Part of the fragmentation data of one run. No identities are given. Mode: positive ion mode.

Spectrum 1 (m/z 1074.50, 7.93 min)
4-15%	1052.544
15-50%	752.320 / 808.831 / 809.318 / 820.329 / 1060.484 / 1064.491 / 1066.494
50-100%	1058.465 / 1059.464

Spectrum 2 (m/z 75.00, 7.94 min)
4-15%	51.021 / 53.003 / 55.054 / 60.050 / 61.034 / 62.031 / 65.038 / 69.045 / 72.080
50-100%	59.051

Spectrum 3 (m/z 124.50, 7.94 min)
4-15%	65.039 / 72.081 / 114.093
15-50%	58.065 / 59.049 / 70.065 / 91.054 / 116.065 / 121.029
50-100%	118.087

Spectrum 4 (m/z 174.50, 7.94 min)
15-50%	77.041 / 103.041 / 118.068 / 135.095 / 143.106 / 150.030 / 165.076
50-100%	135.046 / 149.026 / 162.114

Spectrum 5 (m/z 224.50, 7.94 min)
15-50%	77.040 / 91.055 / 159.064 / 165.061 / 179.107 / 203.048 / 206.162 / 220.181
50-100%	149.023 / 205.161

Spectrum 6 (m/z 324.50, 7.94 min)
15-50%	197.924 / 283.183 / 302.153 / 307.176 / 307.245 / 311.146 / 311.210
50-100%	301.146 / 317.135 / 321.138

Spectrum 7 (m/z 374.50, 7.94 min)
15-50%	73.045 / 281.051 / 355.113 / 356.063 / 361.143 / 365.152 / 371.096
50-100%	149.020 / 266.996 / 355.071

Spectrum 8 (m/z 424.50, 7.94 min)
15-50%	412.195
50-100%	133.087 / 207.033 / 221.085 / 271.954 / 295.103 / 341.019 / 403.166 / 409.186 / 415.252

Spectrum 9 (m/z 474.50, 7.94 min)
15-50%	221.085 / 369.121 / 429.092 / 430.090 / 446.130 / 460.284
50-100%	341.020 / 445.121 / 445.254 / 459.286

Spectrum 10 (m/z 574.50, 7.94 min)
15-50%	221.085 / 544.312 / 552.218 / 558.252 / 569.230 / 570.243
50-100%	550.765 / 559.787 / 560.314 / 571.272

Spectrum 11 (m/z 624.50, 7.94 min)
15-50%	431.154 / 445.250 / 574.291 / 604.796 / 615.784 / 622.771
50-100%	603.791 / 604.291 / 614.784 / 615.283

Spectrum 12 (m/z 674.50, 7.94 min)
15-50%	445.254 / 446.148 / 574.294 / 646.334 / 651.277 / 651.779 / 652.283 / 652.814 / 653.315
50-100%	645.335

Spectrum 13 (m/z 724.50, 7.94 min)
15-50%	242.079 / 389.133 / 561.184 / 575.298 / 632.305 / 646.338 / 708.249
50-100%	445.254 / 574.296 / 645.334

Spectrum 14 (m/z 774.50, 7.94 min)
15-50%	753.816 / 755.315 / 763.305 / 763.806 / 768.855 / 769.356 / 769.858
50-100%	752.311 / 752.813 / 753.314

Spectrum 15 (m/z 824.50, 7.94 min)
4-15%	445.250 / 758.412 / 820.829
15-50%	645.329 / 810.336 / 819.821 / 820.328
50-100%	808.832 / 809.332 / 809.834

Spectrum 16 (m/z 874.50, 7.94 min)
15-50%	744.817 / 852.789 / 860.870 / 861.290 / 865.762
50-100%	850.786 / 857.772 / 858.281 / 858.777 / 868.766

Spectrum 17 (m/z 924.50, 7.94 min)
15-50%	675.814 / 733.342 / 733.838 / 744.324 / 752.313 / 808.838 / 809.346 / 819.832 / 906.477
50-100%	905.483

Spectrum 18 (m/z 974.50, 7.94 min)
15-50%	734.335 / 744.319 / 752.311 / 752.809 / 953.859 / 954.184
50-100%	733.330 / 733.828 / 951.402 / 952.407

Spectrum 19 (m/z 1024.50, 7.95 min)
4-15%	808.840 / 809.343
15-50%	1022.517
50-100%	1020.513 / 1021.515

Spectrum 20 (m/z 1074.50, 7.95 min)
15-50%	752.307 / 752.811 / 819.821 / 828.307 / 1050.690 / 1060.506
50-100%	808.839 / 809.334 / 1058.477 / 1059.485

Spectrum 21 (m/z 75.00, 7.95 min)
4-15%	53.001 / 53.035 / 55.053 / 56.049 / 58.065 / 60.046 / 61.034 / 72.078
15-50%	69.042
50-100%	59.048

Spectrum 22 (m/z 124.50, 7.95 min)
4-15%	59.073 / 93.055 / 106.066
15-50%	59.050 / 65.039 / 70.065 / 116.070 / 121.029
50-100%	58.065 / 118.087

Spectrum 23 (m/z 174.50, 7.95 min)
15-50%	84.960 / 93.067 / 115.054 / 128.061 / 158.096 / 159.098
50-100%	105.072 / 135.044 / 149.023 / 162.112

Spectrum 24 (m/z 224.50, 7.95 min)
15-50%	93.071 / 159.066 / 165.056 / 177.054 / 206.163 / 217.106 / 219.176 / 220.182
50-100%	149.025 / 205.161

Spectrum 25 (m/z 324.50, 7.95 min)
15-50%	197.929 / 303.129 / 307.237 / 311.206 / 312.141 / 312.204 / 317.119 / 320.013 / 321.144
50-100%	301.144

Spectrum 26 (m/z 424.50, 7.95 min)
50-100%	133.087 / 149.024 / 207.036 / 221.084 / 285.134 / 295.105 / 297.100 / 392.115 / 409.168 / 415.248

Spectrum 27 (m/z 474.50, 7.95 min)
15-50%	133.086 / 221.085 / 342.022 / 369.121 / 446.122
50-100%	341.021 / 429.085 / 445.123 / 445.250 / 459.279

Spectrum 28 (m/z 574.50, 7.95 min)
50-100%	543.303 / 550.273 / 557.276 / 558.244 / 558.747 / 559.787 / 560.289 / 560.336 / 561.329 / 565.281

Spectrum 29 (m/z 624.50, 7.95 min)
15-50%	431.156 / 445.250 / 604.794 / 615.783 / 622.769
50-100%	574.293 / 603.790 / 604.292 / 614.782 / 615.283

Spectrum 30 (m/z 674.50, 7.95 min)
4-15%	666.812
15-50%	445.249 / 446.155 / 574.296 / 646.330 / 651.280 / 651.773 / 652.811 / 653.311
50-100%	645.333

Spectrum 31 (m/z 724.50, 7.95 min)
15-50%	389.131 / 561.177 / 575.298 / 632.303 / 690.231 / 708.247
50-100%	445.252 / 574.295 / 645.331 / 646.334

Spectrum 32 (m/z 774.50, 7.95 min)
4-15%	771.288
15-50%	753.815 / 755.315 / 763.300 / 763.800 / 768.852 / 769.352
50-100%	752.309 / 752.812 / 753.310

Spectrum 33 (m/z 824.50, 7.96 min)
4-15%	574.294 / 759.845 / 820.829
15-50%	645.332 / 809.836 / 810.337 / 819.828 / 820.326
50-100%	808.832 / 809.333

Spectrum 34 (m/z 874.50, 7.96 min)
15-50%	752.306 / 808.800 / 859.303 / 860.773 / 869.766
50-100%	850.794 / 857.778 / 858.283 / 858.784 / 868.769

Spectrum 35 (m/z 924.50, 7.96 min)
4-15%	808.838 / 809.341 / 810.351 / 903.492 / 906.735 / 921.409 / 921.837
15-50%	907.485
50-100%	905.484 / 906.485

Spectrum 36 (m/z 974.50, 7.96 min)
15-50%	744.326 / 744.828 / 752.312 / 953.847 / 954.184 / 967.862
50-100%	733.333 / 733.833 / 951.401 / 952.392

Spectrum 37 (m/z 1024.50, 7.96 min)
0-4%	733.331 / 744.323
4-15%	808.832 / 809.334
15-50%	1022.513
50-100%	1020.510 / 1021.513

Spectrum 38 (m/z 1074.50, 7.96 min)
15-50%	809.833 / 819.814 / 828.315 / 1060.468 / 1066.507 / 1072.011
50-100%	808.832 / 809.337 / 1058.462 / 1059.458

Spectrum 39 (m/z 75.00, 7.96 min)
0-4%	56.048
4-15%	53.002 / 57.057 / 60.048 / 61.030 / 61.042 / 69.044 / 70.067 / 72.080
50-100%	59.050

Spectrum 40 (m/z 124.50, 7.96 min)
4-15%	69.070 / 77.037
15-50%	59.049 / 59.071 / 65.038 / 70.064 / 72.080 / 73.063
50-100%	58.065 / 118.085

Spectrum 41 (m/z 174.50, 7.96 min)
15-50%	70.066 / 105.070 / 107.051 / 115.054 / 135.045 / 157.093 / 163.035 / 170.096
50-100%	149.024 / 162.113

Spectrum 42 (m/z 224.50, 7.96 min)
15-50%	77.038 / 91.054 / 129.069 / 134.058 / 177.055 / 203.053 / 207.157 / 219.177
50-100%	149.023 / 205.158

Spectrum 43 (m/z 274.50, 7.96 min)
0-4%	57.070 / 258.119
4-15%	121.030 / 134.060 / 161.098 / 198.023 / 205.087
15-50%	150.026
50-100%	149.023

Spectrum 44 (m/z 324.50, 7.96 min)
15-50%	307.175 / 321.140
50-100%	197.925 / 217.114 / 301.137 / 303.145 / 311.208 / 317.113 / 319.113 / 320.018

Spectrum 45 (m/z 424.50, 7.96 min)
15-50%	139.111 / 149.023 / 221.081 / 257.138 / 285.133 / 385.163 / 409.174 / 415.251
50-100%	185.115 / 295.104

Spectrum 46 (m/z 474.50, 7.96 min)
15-50%	133.085 / 221.080 / 342.015 / 429.088 / 430.083 / 446.121
50-100%	341.015 / 445.114 / 445.248 / 459.276

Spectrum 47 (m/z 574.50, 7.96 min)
15-50%	543.299 / 550.764 / 552.212 / 558.249 / 558.742 / 559.777 / 561.320 / 565.283 / 571.265
50-100%	560.309

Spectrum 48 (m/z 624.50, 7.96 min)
15-50%	403.163 / 445.253 / 604.799 / 615.787 / 622.774
50-100%	574.296 / 603.796 / 604.296 / 614.785 / 615.287

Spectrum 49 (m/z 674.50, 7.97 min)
4-15%	446.154
15-50%	445.250 / 574.292 / 646.332 / 651.281 / 651.784 / 652.286 / 652.817 / 653.321
50-100%	645.330

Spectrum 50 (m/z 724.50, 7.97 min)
15-50%	389.130 / 561.175 / 575.296 / 632.301 / 646.333 / 690.232 / 708.247
50-100%	445.249 / 574.294 / 645.329

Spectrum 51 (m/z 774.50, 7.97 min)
4-15%	755.311 / 755.812
15-50%	753.810 / 763.296 / 763.798 / 768.845 / 769.347
50-100%	752.305 / 752.807 / 753.307

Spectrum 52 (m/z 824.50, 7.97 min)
4-15%	758.415 / 760.347 / 820.827
15-50%	645.334 / 810.336 / 819.823 / 820.324
50-100%	808.832 / 809.333 / 809.835

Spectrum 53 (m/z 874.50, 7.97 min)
15-50%	733.335 / 853.282 / 860.798 / 864.957 / 869.279
50-100%	850.793 / 857.788 / 858.280 / 858.793 / 865.457

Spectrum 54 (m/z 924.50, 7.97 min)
15-50%	733.337 / 820.313 / 900.979 / 907.487 / 908.456 / 908.963 / 909.480 / 916.345
50-100%	905.483 / 906.479

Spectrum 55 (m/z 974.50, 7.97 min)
15-50%	734.335 / 744.326 / 951.983 / 953.495 / 967.182 / 967.875
50-100%	733.330 / 733.832 / 951.402 / 952.425

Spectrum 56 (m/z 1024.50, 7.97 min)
0-4%	733.331 / 744.323
4-15%	808.828 / 809.337
15-50%	1022.521
50-100%	1020.511 / 1021.516

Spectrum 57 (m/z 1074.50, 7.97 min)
15-50%	809.341 / 809.835 / 820.321 / 820.805 / 827.815 / 828.307 / 1061.479
50-100%	808.837 / 1058.479 / 1059.474

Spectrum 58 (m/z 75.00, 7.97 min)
0-4%	53.039
4-15%	53.002 / 55.055 / 60.047 / 60.080 / 61.031 / 72.078
15-50%	69.046
50-100%	59.050

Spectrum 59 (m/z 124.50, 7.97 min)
15-50%	59.071 / 65.038 / 70.064 / 77.039 / 110.038 / 119.088 / 120.078
50-100%	58.064 / 59.048 / 118.086

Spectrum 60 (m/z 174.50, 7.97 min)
15-50%	86.094 / 93.067 / 135.044 / 135.090 / 159.076 / 161.090 / 170.096
50-100%	149.022 / 162.110 / 163.041

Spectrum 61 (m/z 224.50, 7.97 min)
15-50%	93.068 / 147.048 / 159.063 / 165.053 / 177.053 / 217.107 / 219.177 / 220.183
50-100%	149.021 / 205.158

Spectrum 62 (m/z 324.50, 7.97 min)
15-50%	174.990 / 283.175 / 303.148 / 307.191 / 309.209 / 317.111 / 319.122 / 320.012
50-100%	199.165 / 301.135

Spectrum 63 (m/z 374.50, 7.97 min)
15-50%	135.116 / 153.127 / 341.084 / 357.065 / 365.151 / 369.147 / 371.219
50-100%	149.020 / 266.997 / 355.068

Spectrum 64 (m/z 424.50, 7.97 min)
50-100%	207.031 / 221.085 / 285.134 / 295.103 / 341.019 / 367.194 / 394.249 / 407.114 / 415.257 / 416.243

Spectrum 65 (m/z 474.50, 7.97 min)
15-50%	133.085 / 147.064 / 221.084 / 447.116 / 453.207
50-100%	341.017 / 429.083 / 445.118 / 445.249 / 459.279

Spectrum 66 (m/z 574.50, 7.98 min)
15-50%	550.771 / 557.287 / 558.248 / 559.783 / 561.331 / 565.284 / 566.287 / 571.271
50-100%	543.295 / 560.319

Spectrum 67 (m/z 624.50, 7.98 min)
15-50%	403.159 / 445.250 / 604.798 / 615.787 / 622.770
50-100%	574.292 / 603.794 / 604.294 / 614.784 / 615.283

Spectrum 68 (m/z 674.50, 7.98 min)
4-15%	446.154 / 446.256
15-50%	445.254 / 574.298 / 646.336 / 651.284 / 651.782 / 652.814 / 653.322
50-100%	645.331

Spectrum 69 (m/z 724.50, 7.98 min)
15-50%	242.075 / 389.128 / 561.175 / 575.295 / 632.300 / 646.333 / 708.246
50-100%	445.250 / 574.292 / 645.328

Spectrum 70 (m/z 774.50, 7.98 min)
15-50%	753.815 / 755.315 / 755.815 / 763.300 / 763.802 / 768.850 / 769.350
50-100%	752.309 / 752.809 / 753.311

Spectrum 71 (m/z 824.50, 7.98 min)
4-15%	758.413 / 759.842 / 820.824
15-50%	645.330 / 809.832 / 810.335 / 819.823 / 820.324
50-100%	808.829 / 809.330

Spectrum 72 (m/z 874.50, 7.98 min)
15-50%	850.787
50-100%	856.961 / 857.469 / 857.789 / 858.283 / 860.787 / 864.948 / 865.456 / 865.953 / 868.761

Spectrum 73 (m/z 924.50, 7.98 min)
15-50%	900.500 / 900.976 / 906.487 / 907.466 / 909.465 / 910.234 / 914.183
50-100%	905.482 / 908.464 / 908.971

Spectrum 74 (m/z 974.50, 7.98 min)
15-50%	733.324 / 733.828 / 953.492 / 967.174 / 967.867 / 974.501
50-100%	951.403 / 951.979 / 952.486 / 952.990

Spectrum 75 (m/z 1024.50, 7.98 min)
0-4%	733.338 / 744.318 / 752.814
4-15%	752.315 / 808.832 / 809.330
15-50%	1022.517
50-100%	1020.514 / 1021.517

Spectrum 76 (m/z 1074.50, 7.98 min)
15-50%	744.332 / 808.844 / 809.330 / 1060.474 / 1060.552 / 1063.516 / 1064.462 / 1066.524
50-100%	1058.468 / 1059.477

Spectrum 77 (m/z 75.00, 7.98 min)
4-15%	53.004 / 56.051 / 57.058 / 58.066 / 60.049 / 61.040 / 70.049 / 70.066
15-50%	69.045
50-100%	59.051

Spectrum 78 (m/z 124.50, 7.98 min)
4-15%	56.049 / 69.069
15-50%	59.048 / 59.072 / 65.038 / 70.063 / 91.052 / 121.030
50-100%	58.065 / 118.086

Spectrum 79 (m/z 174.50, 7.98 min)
15-50%	86.095 / 91.052 / 120.077 / 128.058 / 130.074 / 135.041 / 163.042 / 170.098
50-100%	149.022 / 162.111

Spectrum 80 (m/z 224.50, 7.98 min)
15-50%	125.056 / 129.067 / 159.062 / 177.050 / 188.066 / 219.174
50-100%	149.021 / 165.053 / 205.157 / 220.182

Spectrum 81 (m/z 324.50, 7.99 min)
15-50%	112.894 / 133.086 / 301.140 / 303.145 / 307.172 / 311.212 / 320.015 / 321.143
50-100%	315.171 / 317.121

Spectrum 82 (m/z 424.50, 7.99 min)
50-100%	221.084 / 295.100 / 296.104 / 341.022 / 399.221 / 405.143 / 407.110 / 409.182 / 410.178 / 415.256

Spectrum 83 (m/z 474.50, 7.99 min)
15-50%	133.087 / 221.084 / 369.125 / 446.116 / 447.122
50-100%	341.018 / 429.084 / 445.122 / 445.250 / 459.279

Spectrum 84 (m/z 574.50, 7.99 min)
4-15%	553.278 / 557.277
15-50%	544.305 / 554.219 / 561.331 / 566.287 / 569.236
50-100%	543.302 / 560.324 / 565.284

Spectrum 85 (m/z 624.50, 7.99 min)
15-50%	431.157 / 445.250 / 604.793 / 615.783 / 622.769
50-100%	574.293 / 603.790 / 604.293 / 614.781 / 615.283

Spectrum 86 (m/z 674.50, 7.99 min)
4-15%	428.142 / 575.210 / 653.314
15-50%	445.249 / 574.293 / 646.335 / 651.282 / 651.782 / 652.812
50-100%	645.331

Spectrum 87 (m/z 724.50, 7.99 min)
4-15%	632.303
15-50%	389.129 / 561.180 / 575.296 / 646.334 / 690.231 / 708.244
50-100%	445.249 / 574.295 / 645.329

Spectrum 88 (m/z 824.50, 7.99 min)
4-15%	759.846 / 760.347 / 820.830
15-50%	645.335 / 810.340 / 819.828 / 820.329
50-100%	808.837 / 809.338 / 809.838

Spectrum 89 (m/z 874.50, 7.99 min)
15-50%	856.961 / 857.467 / 858.774 / 865.948 / 866.987
50-100%	857.774 / 858.286 / 864.951 / 865.444 / 866.474

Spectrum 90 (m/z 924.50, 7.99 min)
15-50%	900.976 / 901.480 / 903.195 / 906.492 / 909.745 / 909.972
50-100%	905.483 / 908.462 / 908.958 / 909.470

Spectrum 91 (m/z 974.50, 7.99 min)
15-50%	733.324 / 733.837 / 953.491 / 963.982 / 967.171 / 967.859
50-100%	951.391 / 951.982 / 952.479 / 952.979

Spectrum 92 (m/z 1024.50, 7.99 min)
0-4%	809.338 / 1020.170
4-15%	808.836
15-50%	1022.515
50-100%	1020.514 / 1021.515

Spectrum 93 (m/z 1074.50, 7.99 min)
15-50%	752.826 / 808.841 / 809.320 / 1059.452 / 1060.483 / 1062.462 / 1064.461 / 1066.536 / 1069.378
50-100%	1058.469

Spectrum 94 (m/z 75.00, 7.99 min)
0-4%	51.023 / 53.040 / 58.064
4-15%	53.003 / 60.052 / 61.041 / 70.065 / 73.062
15-50%	69.044
50-100%	59.050

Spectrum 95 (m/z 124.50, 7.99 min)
4-15%	69.069
15-50%	58.065 / 59.049 / 59.071 / 65.037 / 70.064 / 73.063 / 91.052 / 121.027
50-100%	118.085

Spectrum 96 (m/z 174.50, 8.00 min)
15-50%	70.065 / 86.096 / 107.051 / 117.057 / 128.109 / 163.042 / 167.100
50-100%	135.046 / 149.025 / 162.113

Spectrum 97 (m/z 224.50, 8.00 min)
15-50%	129.069 / 134.062 / 159.067 / 165.058 / 206.163 / 217.112 / 219.177 / 220.183
50-100%	149.022 / 205.158

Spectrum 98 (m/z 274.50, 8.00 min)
0-4%	121.029 / 270.283
4-15%	150.027 / 205.084 / 258.112
50-100%	149.023

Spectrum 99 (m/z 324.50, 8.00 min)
15-50%	112.893 / 149.029 / 197.926 / 249.185 / 311.205 / 317.117 / 319.125 / 320.024 / 321.122
50-100%	301.140

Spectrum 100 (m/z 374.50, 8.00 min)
15-50%	135.115 / 266.999 / 268.001 / 355.192 / 371.099
50-100%	149.022 / 153.126 / 355.067 / 356.068 / 369.154

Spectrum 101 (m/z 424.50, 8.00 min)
50-100%	221.085 / 295.101 / 341.017 / 365.204 / 369.115 / 385.152 / 394.243 / 409.182 / 410.192 / 415.260

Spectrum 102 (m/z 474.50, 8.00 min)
15-50%	133.086 / 147.064 / 295.100 / 429.093 / 446.126 / 447.124
50-100%	341.016 / 445.117 / 445.252 / 459.277

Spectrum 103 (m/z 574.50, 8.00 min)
4-15%	544.308 / 559.783 / 562.340
15-50%	557.268 / 561.329 / 566.287 / 571.286
50-100%	543.301 / 560.324 / 565.285

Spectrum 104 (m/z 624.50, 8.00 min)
15-50%	445.250 / 604.793 / 605.298 / 615.784 / 622.766
50-100%	574.295 / 603.789 / 604.290 / 614.781 / 615.284

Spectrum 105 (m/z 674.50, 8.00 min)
4-15%	653.323 / 670.275
15-50%	428.138 / 445.251 / 574.289 / 646.332 / 651.279 / 651.785 / 652.820
50-100%	645.330

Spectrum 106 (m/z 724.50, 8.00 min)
15-50%	389.128 / 561.176 / 575.295 / 632.302 / 646.333 / 690.231 / 708.245
50-100%	445.250 / 574.292 / 645.329

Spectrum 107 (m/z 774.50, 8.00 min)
15-50%	753.314 / 753.816 / 755.314 / 763.304 / 763.806 / 768.851 / 769.352 / 771.364
50-100%	752.311 / 752.814

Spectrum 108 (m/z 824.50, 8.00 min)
4-15%	645.332 / 758.414 / 760.345 / 820.824
15-50%	809.835 / 810.337 / 819.825 / 820.327
50-100%	808.833 / 809.333

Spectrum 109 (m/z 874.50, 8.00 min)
15-50%	857.459 / 857.785 / 858.282 / 867.488 / 868.756
50-100%	856.951 / 864.946 / 865.449 / 866.472 / 866.982

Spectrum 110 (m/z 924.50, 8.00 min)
15-50%	900.479 / 901.472 / 906.472 / 907.469 / 909.966
50-100%	900.976 / 905.478 / 908.464 / 908.966 / 909.469

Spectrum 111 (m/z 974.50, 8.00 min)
15-50%	733.335 / 952.386 / 954.016 / 954.519 / 967.875
50-100%	951.404 / 951.991 / 952.488 / 952.985 / 953.510

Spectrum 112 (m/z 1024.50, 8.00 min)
4-15%	733.342 / 752.316 / 808.839 / 809.336
15-50%	1022.528
50-100%	1020.517 / 1021.517

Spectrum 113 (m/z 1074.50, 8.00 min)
15-50%	744.329 / 752.299 / 808.837 / 809.326 / 819.827 / 820.851 / 870.292 / 1066.505 / 1066.901
50-100%	1058.474

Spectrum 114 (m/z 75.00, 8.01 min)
4-15%	53.002 / 53.036 / 57.055 / 60.048 / 60.081 / 70.064 / 72.080
15-50%	61.034 / 69.043
50-100%	59.050

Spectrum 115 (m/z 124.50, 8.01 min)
4-15%	59.072 / 72.081 / 77.038 / 84.081 / 91.055
15-50%	59.050 / 65.039 / 70.065
50-100%	58.065 / 118.085

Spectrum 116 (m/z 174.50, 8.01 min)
15-50%	86.096 / 128.059 / 128.107 / 133.065 / 157.093 / 163.036 / 170.095
50-100%	135.042 / 149.022 / 162.109

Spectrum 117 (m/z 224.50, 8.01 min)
15-50%	125.059 / 159.065 / 165.055 / 188.070 / 214.093 / 217.109 / 219.175 / 220.182
50-100%	149.023 / 205.158

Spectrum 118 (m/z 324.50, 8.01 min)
15-50%	89.060 / 103.036 / 111.117 / 175.096 / 197.930 / 311.200
50-100%	301.139 / 310.193 / 315.151 / 317.116

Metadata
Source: Homo sapiens
MS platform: TripleTOF 5600+
Material: serum
Method: SWATH positive mode
Clinical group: NASH without carcinoma
Study: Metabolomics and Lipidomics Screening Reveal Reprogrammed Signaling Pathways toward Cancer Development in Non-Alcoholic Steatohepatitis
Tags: NASH, HCC, Cancer, Metabolomics
